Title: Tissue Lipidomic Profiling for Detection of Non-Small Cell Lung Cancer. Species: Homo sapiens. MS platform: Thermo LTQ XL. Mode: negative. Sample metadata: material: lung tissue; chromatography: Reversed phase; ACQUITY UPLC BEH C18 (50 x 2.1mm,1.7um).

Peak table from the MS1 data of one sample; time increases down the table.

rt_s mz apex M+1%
24 404.105 1.9e6 -
24 191.019 1.7e6 -
24 173.008 1.5e6 -
27 217.048 3.8e6 -
28 112.984 2.1e7 3
28 279.039 1.9e7 10
28 311.089 1.4e7 11
28 192.077 8.6e6 11
28 356.092 5.5e6 14
28 277.131 4.4e6 -
28 206.057 4.0e6 -
28 377.086 3.6e6 16
28 256.059 2.8e6 -
28 281.078 2.4e6 -
28 105.044 2.3e6 -
28 539.139 2.3e6 -
28 133.013 1.8e6 -
28 245.043 1.6e6 -
28 175.051 1.4e6 -
28 216.077 1.3e6 -
28 188.056 1.3e6 -
28 317.093 1.2e6 -
28 219.045 1.1e6 -
28 159.055 1.1e6 -
28 345.076 1.1e6 -
29 357.056 3.0e7 -
29 258.125 2.0e7 15
29 124.006 1.9e7 -
29 215.032 1.2e7 8
29 146.045 1.0e7 5
29 267.074 9.7e6 10
29 243.062 7.9e6 13
29 242.105 7.8e6 12
29 128.034 6.9e6 -
29 378.134 3.8e6 -
29 145.061 3.3e6 -
29 181.965 3.3e6 -
29 334.076 3.3e6 -
29 411.104 2.0e6 -
29 195.050 1.9e6 -
29 225.986 1.7e6 -
29 171.011 1.6e6 -
29 153.022 1.6e6 -
29 408.145 1.5e6 -
29 325.104 1.4e6 -
29 204.004 1.4e6 -
29 183.962 1.2e6 -
29 380.131 1.2e6 -
29 282.085 1.1e6 -
29 405.153 9.7e5 -
29 197.963 9.4e5 -
30 248.960 4.4e7 5
30 456.151 3.3e7 20
30 187.041 1.6e7 6
30 135.030 1.0e7 6
30 189.077 6.0e6 -
30 342.157 5.6e6 23
30 486.161 4.6e6 -
30 495.161 4.4e6 -
30 152.977 4.2e6 -
30 154.973 4.2e6 -
30 132.029 4.1e6 -
30 509.173 3.7e6 -
30 264.934 3.4e6 -
30 293.049 3.2e6 -
30 309.110 3.1e6 19
30 395.109 3.0e6 -
30 276.047 2.4e6 -
30 118.050 2.0e6 -
30 234.044 1.8e6 -
30 406.124 1.8e6 -
30 151.025 1.8e6 -
30 277.074 1.8e6 -
30 180.972 1.7e6 -
30 425.119 1.6e6 -
30 377.183 1.5e6 -
30 102.955 1.5e6 -
30 225.061 1.5e6 -
30 417.145 1.4e6 -
30 259.982 1.4e6 -
30 136.050 1.3e6 -
30 170.943 1.2e6 -
30 210.077 1.1e6 -
30 241.960 1.0e6 -
30 126.002 9.3e5 -
30 235.036 9.3e5 -
31 409.123 1.1e7 15
31 467.165 7.8e6 -
31 421.087 6.1e6 -
31 451.098 5.5e6 -
31 186.045 4.2e6 -
31 157.011 4.1e6 -
31 435.102 3.7e6 -
31 224.999 3.4e6 -
31 292.131 3.1e6 -
31 139.050 3.0e6 -
31 465.113 2.6e6 -
31 338.086 2.6e6 -
31 167.020 2.4e6 -
31 331.107 2.3e6 -
31 146.982 2.2e6 -
31 407.107 2.2e6 -
31 154.061 1.9e6 -
31 168.027 1.9e6 -
31 136.003 1.7e6 -
31 150.019 1.6e6 -
31 179.055 1.6e6 -
31 111.019 1.6e6 -
31 164.071 1.6e6 -
31 157.040 1.5e6 -
31 496.107 1.4e6 -
31 281.115 1.2e6 -
31 184.051 1.2e6 -
31 367.115 1.1e6 -
31 337.104 1.1e6 -
31 381.131 9.3e5 -
33 224.092 1.2e7 15
33 479.177 6.5e6 -
33 465.149 3.4e6 -
33 306.085 3.2e6 -
33 529.192 3.0e6 -
33 389.149 2.6e6 -
33 173.104 2.1e6 -
33 172.043 2.0e6 -
33 341.136 1.5e6 -
33 248.104 1.5e6 -
33 130.086 1.4e6 -
33 191.994 1.2e6 -
33 236.015 1.2e6 -
33 347.162 1.1e6 -
33 132.011 1.1e6 -
35 212.104 1.3e7 9
35 122.023 1.2e7 7
35 233.085 8.3e6 14
35 249.088 4.3e6 13
35 223.101 4.3e6 -
35 304.130 4.0e6 20
35 168.066 3.8e6 -
35 335.162 3.4e6 -
35 451.173 2.7e6 18
35 209.085 2.7e6 -
35 491.165 2.6e6 -
35 542.227 2.5e6 -
35 441.178 2.2e6 -
35 442.165 2.1e6 -
35 504.199 2.0e6 -
35 232.109 1.9e6 -
35 518.176 1.7e6 -
35 138.030 1.6e6 -
35 240.124 1.6e6 -
35 353.161 1.5e6 -
35 217.098 1.5e6 -
35 252.124 1.4e6 -
35 226.072 1.3e6 -
35 224.104 1.3e6 -
35 123.019 1.2e6 -
35 131.081 1.1e6 -
35 620.245 1.0e6 -
35 252.088 1.0e6 -
37 170.081 3.2e8 9
37 152.071 1.0e8 9
37 291.135 5.9e7 15
37 699.326 4.5e7 39
37 546.246 2.0e7 30
37 205.098 1.8e7 12
37 193.098 1.7e7 13
37 425.183 1.4e7 23
37 240.087 1.4e7 17
37 387.123 1.3e7 20
37 323.161 1.2e7 15
37 597.294 1.2e7 34
37 235.101 1.2e7 20
37 393.167 1.1e7 25
37 179.082 9.7e6 11
37 178.086 9.3e6 10
37 194.082 8.5e6 13
37 124.003 7.5e6 7
37 418.199 7.4e6 27
37 153.029 7.3e6 -
37 198.077 7.3e6 9
37 432.251 6.8e6 26
37 379.151 6.3e6 23
37 306.110 5.6e6 19
37 657.279 5.3e6 42
37 392.183 3.9e6 22
37 870.415 3.6e6 43
37 120.008 3.4e6 -
37 574.241 3.4e6 36
37 332.125 3.2e6 -
37 212.093 3.2e6 -
37 141.068 2.9e6 -
37 540.202 2.9e6 -
37 166.014 2.9e6 -
37 429.134 2.8e6 -
37 377.172 2.6e6 15
37 437.155 2.6e6 -
37 182.081 2.2e6 -
37 729.336 1.9e6 -
37 266.140 1.8e6 -
37 555.246 1.7e6 -
